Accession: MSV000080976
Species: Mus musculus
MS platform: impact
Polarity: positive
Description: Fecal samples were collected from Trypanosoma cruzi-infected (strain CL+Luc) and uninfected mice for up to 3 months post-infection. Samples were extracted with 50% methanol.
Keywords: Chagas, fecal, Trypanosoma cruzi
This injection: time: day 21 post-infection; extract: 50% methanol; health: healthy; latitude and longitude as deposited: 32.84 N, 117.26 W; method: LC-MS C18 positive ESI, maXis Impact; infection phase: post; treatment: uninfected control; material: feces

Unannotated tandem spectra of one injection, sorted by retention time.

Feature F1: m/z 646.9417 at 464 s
strong (>30%): 131.074 335.257
medium (5-30%): 103.081 115.079 117.096 132.079 175.135 186.125 233.179 279.234 333.241 336.259 613.403 613.909 614.403 620.913 637.377 643.414 643.919 644.446 645.423
weak (<5%): 157.124 176.141 255.158 259.134 277.224 545.349 579.339

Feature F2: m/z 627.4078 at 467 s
strong (>30%): 627.403
medium (5-30%): 117.095
weak (<5%): 81.037 99.085 103.043 108.091 115.081 131.073 147.066 157.125 175.136 205.110 233.177 255.160 303.143 313.200 317.183 331.213 335.191 361.186 371.242 389.255 419.227 429.285 447.292 477.266 535.310 591.392 593.353 594.354 598.400 598.900 599.403

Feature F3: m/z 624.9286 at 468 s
strong (>30%): 117.095 175.137 233.177 622.029
medium (5-30%): 81.036 87.049 99.087 103.043 108.091 115.081 131.076 147.069 157.108 157.127 186.128 205.111 255.160 303.148 313.202 361.186 371.241 389.252 419.226 447.298 477.267 535.309 540.012 593.353 594.357 598.401 598.901 621.418 621.917 623.032

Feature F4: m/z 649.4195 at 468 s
strong (>30%): 649.416
medium (5-30%): 117.095
weak (<5%): 87.051 99.085 103.043 115.080 131.075 157.106 175.138 186.126 233.177 255.160 313.198 331.210 335.258 336.263 347.170 371.245 389.248 405.212 463.252 471.389 505.327 521.292 579.339 580.336 603.417 620.412 620.914 621.416 637.379 638.385 646.384 646.473 647.438

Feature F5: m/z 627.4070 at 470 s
strong (>30%): 627.402
weak (<5%): 87.049 99.086 103.043 117.095 131.074 147.069 157.108 157.127 175.136 186.126 233.177 255.154 303.145 313.202 331.211 361.183 371.245 389.252 419.225 429.285 447.296 477.266 478.275 487.327 535.309 536.320 591.396 593.348 598.403 598.902

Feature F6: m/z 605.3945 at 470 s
strong (>30%): 605.388
weak (<5%): 81.036 87.049 99.085 103.043 115.079 117.096 131.072 137.111 157.126 161.084 165.095 175.137 233.178 255.161 313.201 317.159 331.213 375.202 376.205 389.251 429.299 433.242 434.242 447.294 491.282 545.374 549.325 563.371 576.383 576.888 602.380 602.721 603.418

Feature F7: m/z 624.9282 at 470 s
strong (>30%): 117.095 419.229 622.029
medium (5-30%): 81.037 87.049 99.085 103.043 108.090 115.078 131.075 147.069 157.109 172.092 175.137 186.127 215.146 233.175 303.142 313.201 331.217 361.186 389.255 477.264 487.318 505.331 535.314 536.306 540.012 593.349 598.399 598.903 621.418 621.916 623.033 623.400

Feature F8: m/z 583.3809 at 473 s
strong (>30%): 583.377
medium (5-30%): 117.096
weak (<5%): 79.071 81.074 99.084 103.080 117.059 131.075 145.090 157.126 175.103 175.136 186.130 215.141 255.158 313.203 331.175 339.290 340.296 371.239 387.206 389.217 390.219 447.258 487.329 505.302 545.373 554.367 554.879 555.376 563.347 581.402

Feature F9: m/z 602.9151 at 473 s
strong (>30%): 81.037 99.084 103.045 108.092 115.081 117.095 131.080 149.139 157.128 165.097 175.136 186.128 233.178 265.045 277.215 291.230 371.242 389.254 433.242 447.295 459.250 487.260 491.289 542.682 549.341 550.340 576.391 599.402 599.905 601.365
medium (5-30%): 97.105 317.160 339.295 576.891

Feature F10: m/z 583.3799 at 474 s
strong (>30%): 583.377
medium (5-30%): 554.376
weak (<5%): 117.057 117.095 131.076 145.091 175.102 175.138 186.128 233.181 313.165 313.203 331.175 331.214 339.292 371.236 389.219 390.219 429.254 447.256 447.296 448.260 487.318 505.289 505.340 506.304 545.325 554.875 555.378 563.342

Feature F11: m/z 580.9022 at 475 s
strong (>30%): 117.057 117.095 145.091 157.109 175.136 313.203 331.177 339.294 389.217 447.256 505.300 554.373 554.870 563.339
medium (5-30%): 87.052 115.078 131.074 135.120 175.098 176.143 186.115 215.142 233.142 233.182 255.162 389.253 487.320 545.364 555.879 564.337 577.389 578.382 579.360

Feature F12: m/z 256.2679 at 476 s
strong (>30%): 256.267
medium (5-30%): 88.081 102.095
weak (<5%): 116.110

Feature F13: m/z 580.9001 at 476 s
strong (>30%): 117.061 117.094 131.074 145.090 175.136 339.293 447.263 505.299 554.376 554.873
medium (5-30%): 87.047 99.087 186.131 233.176 255.159 313.164 331.180 331.218 371.241 389.211 389.256 448.256 506.306 547.370 555.382 563.360 577.395 577.890 579.353

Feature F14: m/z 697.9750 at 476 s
strong (>30%): 117.095 175.136 233.177 694.463
medium (5-30%): 81.038 87.048 99.085 103.044 103.082 115.080 131.075 147.069 157.124 158.081 186.129 207.126 234.184 235.121 275.117 291.219 313.199 331.210 333.152 389.257 391.196 447.294 449.239 487.331 565.319 623.363 671.454 671.954 681.405 682.396 694.974 695.449

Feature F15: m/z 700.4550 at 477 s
strong (>30%): 700.451
medium (5-30%): 117.095 175.136
weak (<5%): 81.037 87.049 99.084 103.044 115.080 131.073 133.090 157.108 158.080 186.127 233.179 255.162 291.223 313.202 331.211 333.155 371.238 389.252 391.195 429.287 447.294 449.233 450.240 505.331 507.278 565.316 623.362 671.448 671.953 681.405 682.410 698.463

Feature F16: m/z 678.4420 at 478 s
strong (>30%): 678.437
medium (5-30%): 117.096 175.137
weak (<5%): 81.036 87.047 99.086 103.045 108.090 115.078 131.075 157.105 157.123 186.124 215.149 233.179 255.159 289.128 313.202 331.213 347.173 389.255 405.212 429.285 447.294 463.253 521.285 545.368 579.337 637.382 642.433 649.429 650.437 675.445 676.448

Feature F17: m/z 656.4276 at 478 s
strong (>30%): 656.423
medium (5-30%): 117.095
weak (<5%): 81.038 87.050 99.086 103.042 131.074 147.071 157.125 175.138 186.125 215.149 233.179 234.181 277.220 279.237 291.224 313.200 331.208 361.185 371.241 389.257 419.222 429.279 477.270 487.331 535.310 593.348 620.415 621.419 627.415 627.925 651.388 653.413

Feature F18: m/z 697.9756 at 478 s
strong (>30%): 99.085 115.079 117.095 157.126 175.137 233.178 449.240 681.407 694.462
medium (5-30%): 87.048 103.044 158.077 176.143 186.128 215.148 235.120 275.113 311.171 313.201 331.209 333.152 371.240 389.249 391.194 429.283 447.296 505.331 507.281 565.319 623.361 624.368 671.447 671.955 682.413 694.962 695.467

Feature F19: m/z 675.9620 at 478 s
strong (>30%): 103.044 117.095 157.124 175.136 233.177 637.375 672.449
medium (5-30%): 87.048 99.085 101.102 115.079 118.098 131.075 147.068 157.106 163.104 186.128 249.138 291.219 313.199 331.210 347.170 371.240 389.250 405.207 447.298 463.254 505.337 521.298 579.334 649.431 649.938 674.432

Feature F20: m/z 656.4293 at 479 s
strong (>30%): 656.423
medium (5-30%): 117.095 175.136
weak (<5%): 81.035 87.048 99.085 103.043 108.089 115.078 131.075 147.069 157.107 157.126 186.127 233.177 255.160 303.144 313.201 331.214 361.183 371.241 389.254 419.229 447.291 477.272 535.303 536.315 593.350 620.405 620.918 627.424 627.919 651.392

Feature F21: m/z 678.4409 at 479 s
strong (>30%): 678.435
medium (5-30%): 117.095 175.137
weak (<5%): 81.036 87.049 99.084 103.045 108.090 115.080 131.075 157.108 157.126 176.140 186.128 215.145 233.176 255.157 289.124 291.219 313.201 331.212 347.168 371.243 389.252 405.208 447.297 463.250 505.331 521.297 579.332 637.369 638.380 649.434 649.935 650.431 675.470

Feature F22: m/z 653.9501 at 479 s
strong (>30%): 99.086 103.043 117.095 175.136 233.178 419.226 593.355 627.419 651.401
medium (5-30%): 81.036 87.049 108.089 115.080 131.073 137.112 147.070 157.106 157.126 176.137 186.127 205.111 255.155 303.146 313.202 331.210 361.185 371.242 389.255 447.293 477.266 535.306 620.399 627.913 650.435 650.935 652.398

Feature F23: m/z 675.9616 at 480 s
strong (>30%): 103.044 117.095 157.107 175.138 233.178 405.211 521.292 637.376 649.433 672.448
medium (5-30%): 87.049 99.086 108.090 115.079 133.091 147.069 157.125 163.101 186.126 191.094 249.136 255.158 289.130 313.202 347.169 371.242 389.253 447.291 463.250 505.335 579.340 580.340 649.941 672.949 673.448

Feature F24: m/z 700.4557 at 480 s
strong (>30%): 700.450
medium (5-30%): 117.094 175.137
weak (<5%): 81.037 99.085 103.043 115.081 131.076 133.092 147.071 157.108 157.126 158.080 177.119 186.129 215.149 233.177 244.171 255.158 275.111 313.200 331.212 333.153 371.242 372.247 389.257 391.192 447.293 449.236 507.276 565.321 623.357 624.360 671.450 681.410 682.411

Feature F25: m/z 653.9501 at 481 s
strong (>30%): 103.044 117.095 175.136 233.178 419.227 593.354 627.424 651.394
medium (5-30%): 81.036 87.050 99.086 108.091 115.079 131.073 147.069 157.107 157.126 176.140 186.127 205.112 255.157 303.142 313.201 331.215 343.175 361.188 389.251 447.293 477.267 505.338 535.309 594.364 627.924 650.433 650.942 652.400

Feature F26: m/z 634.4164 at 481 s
strong (>30%): 634.411
weak (<5%): 87.049 99.085 103.044 108.090 115.080 117.095 131.074 137.112 157.107 157.129 161.085 175.136 186.127 233.177 255.161 291.219 313.201 317.159 331.209 375.201 389.254 433.243 434.246 447.295 491.283 549.327 550.330 605.406 605.908 606.405 607.369 608.355 631.421 632.402 632.442

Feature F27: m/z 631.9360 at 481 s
strong (>30%): 103.043 117.095 175.136 233.178 605.408 607.370
medium (5-30%): 87.048 99.084 108.090 115.080 133.090 137.110 157.106 157.124 161.085 179.102 219.126 313.202 314.205 317.157 331.209 371.237 375.200 389.252 433.242 447.295 491.284 549.323 598.901 605.905 628.423 630.381

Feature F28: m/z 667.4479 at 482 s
strong (>30%): 103.043 117.096 131.076 157.126 175.137 233.177 389.256 405.212 521.288 579.338 634.920 663.925 664.410 664.916 665.417 665.495 665.920
medium (5-30%): 87.049 99.084 101.101 115.077 133.090 313.204 347.171 406.218 449.272 463.253 634.418 635.413 637.380 638.383

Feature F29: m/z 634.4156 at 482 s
strong (>30%): 634.411
weak (<5%): 81.036 87.049 99.086 103.043 108.090 115.080 117.096 157.108 157.124 161.086 175.137 186.129 233.178 255.159 313.201 317.160 331.212 371.240 375.199 389.250 429.289 433.242 447.295 487.324 491.284 505.340 549.326 605.410 605.916 606.410 607.369 608.372 631.451

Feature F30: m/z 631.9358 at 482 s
strong (>30%): 103.043 117.096 175.137 233.178 433.244 447.293 491.284 605.411 605.905 607.366 628.416
medium (5-30%): 59.057 81.036 87.049 99.085 108.090 115.081 118.099 157.107 157.126 161.085 186.129 255.158 313.200 317.160 331.213 371.246 375.203 389.257 434.249 505.340 549.323 608.368 628.930 629.451

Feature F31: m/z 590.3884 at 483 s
strong (>30%): 554.372 590.384
medium (5-30%): 117.095 131.074 175.138 554.877 555.378
weak (<5%): 81.039 87.049 99.085 103.079 121.107 135.120 155.097 277.223 313.204 343.167 371.238 403.230 411.359 429.281 447.294 461.272 503.322 505.338 519.310 555.881 563.363 587.362 587.395 587.453 588.466

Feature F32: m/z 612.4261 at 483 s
strong (>30%): 87.050 99.083 108.095 117.059 117.094 131.072 157.120 175.137 233.181 255.156 371.239 389.217 389.255 447.256 472.388 563.375 576.390 583.395 583.900
medium (5-30%): 81.074 103.042 115.081 126.028 137.110 471.382 505.297 552.029 563.343 576.878 584.396

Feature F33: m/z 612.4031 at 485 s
strong (>30%): 612.396
medium (5-30%): 117.094 175.137
weak (<5%): 87.047 99.085 108.092 115.078 157.104 157.129 186.107 233.178 255.161 273.130 279.233 313.199 331.174 331.211 389.227 389.250 447.255 448.285 505.298 563.344 564.352 576.883 583.392 583.896 584.393 592.043

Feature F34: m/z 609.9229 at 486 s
strong (>30%): 117.060 117.094 157.127 175.099 175.136 186.130 313.202 389.217 447.255 505.298 563.351 583.399 583.898 607.396
medium (5-30%): 108.090 115.079 118.100 121.105 157.113 233.177 255.163 279.233 291.218 331.177 331.213 371.245 389.251 429.282 447.293 487.325 506.301 545.370 606.425 606.718 607.060 607.725

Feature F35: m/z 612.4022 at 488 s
strong (>30%): 612.398
medium (5-30%): 117.095
weak (<5%): 81.037 87.050 117.059 121.104 157.105 175.138 177.143 233.179 255.159 279.237 313.168 313.202 331.176 371.210 371.242 389.217 389.253 429.284 447.255 447.295 448.255 448.296 505.298 506.302 563.340 583.396 583.901 584.392 609.372 609.434 610.396

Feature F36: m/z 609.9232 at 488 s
strong (>30%): 87.050 115.080 117.059 117.095 131.075 175.137 233.179 313.200 325.215 326.220 389.216 389.254 447.258 447.288 505.300 563.342 583.396 583.903 606.418 607.410
medium (5-30%): 99.086 108.091 157.110 175.101 186.126 255.159 279.238 331.176 331.212 390.223 390.251 448.268 506.301 608.386

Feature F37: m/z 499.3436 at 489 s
strong (>30%): 499.340
medium (5-30%): 497.325 497.362
weak (<5%): 89.064 222.064 481.325 482.336 483.333 496.331 497.276

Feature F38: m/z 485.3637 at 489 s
strong (>30%): 483.381 485.361
medium (5-30%): 321.277 322.279 399.326 482.371
weak (<5%): 331.262 457.328 482.263 482.304

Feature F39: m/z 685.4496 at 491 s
strong (>30%): 685.444
medium (5-30%): 117.095 175.137
weak (<5%): 81.037 87.048 99.085 103.043 108.091 147.069 157.108 176.142 186.128 205.110 215.151 233.177 255.161 303.141 313.199 331.213 361.186 389.250 419.225 447.298 477.266 505.336 535.309 563.377 593.352 594.362 651.395 652.395 656.444 656.940 683.447

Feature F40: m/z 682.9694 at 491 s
strong (>30%): 117.095 157.127 175.136 233.178 593.350
medium (5-30%): 81.036 87.049 99.085 103.045 108.092 115.079 147.070 157.106 176.139 186.128 205.110 255.160 291.220 313.201 331.211 361.185 371.242 389.252 419.227 420.228 447.292 477.267 505.333 535.311 563.378 594.356 651.392 652.387 656.444 656.942 679.458
